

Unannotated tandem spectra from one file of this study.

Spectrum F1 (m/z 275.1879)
223.1813 100
224.1865 17
